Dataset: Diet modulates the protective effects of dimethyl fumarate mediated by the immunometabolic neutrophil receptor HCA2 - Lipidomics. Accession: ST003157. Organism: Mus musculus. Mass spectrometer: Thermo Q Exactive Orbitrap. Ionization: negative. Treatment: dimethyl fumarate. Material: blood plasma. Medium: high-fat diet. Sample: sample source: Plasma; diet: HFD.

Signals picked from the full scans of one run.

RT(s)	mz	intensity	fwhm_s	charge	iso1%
558	2479.666	3.0e5	14	-	-
558	1732.063	2.3e5	15	1	127
558	947.582	1.8e5	14	-	-
558	1765.086	1.1e5	14	-	-
562	1748.125	5.3e5	13	1	97
562	361.163	5.1e5	21	-	-
562	974.507	4.5e5	14	-	-
562	825.612	4.1e5	24	-	-
562	2506.678	4.0e5	14	-	-
562	1791.101	3.6e5	14	-	-
562	554.515	3.5e5	10	-	-
562	818.544	3.1e5	18	-	-
562	845.564	2.4e5	21	-	-
562	2462.696	2.3e5	19	1	139
562	2531.692	2.3e5	30	1	84
562	860.581	2.3e5	13	-	-
562	1599.136	1.6e5	40	-	-
562	1593.083	1.0e5	13	-	-
565	1590.067	4.5e5	13	1	95
565	767.536	4.4e5	12	-	-
565	904.609	3.4e5	16	1	61
565	701.559	2.4e5	21	-	-
565	895.549	2.0e5	13	-	-
565	1746.108	1.8e5	13	1	100
565	1016.476	1.7e5	14	-	-
568	1476.857	2.6e5	24	1	90
571	1649.163	6.4e5	12	1	84
571	988.553	5.6e5	36	-	-
571	1741.154	4.7e5	13	-	-
571	807.537	4.4e5	30	-	-
571	787.576	3.7e5	13	-	-
571	1648.153	3.1e5	33	-	-
571	1572.099	3.0e5	12	1	86
571	1743.163	3.0e5	27	-	-
571	1580.171	2.7e5	13	-	-
571	2457.731	2.6e5	20	-	-
571	1598.136	1.7e5	39	-	-
574	998.506	5.4e5	17	1	63
574	841.631	5.0e5	13	-	-
574	896.602	5.0e5	17	-	-
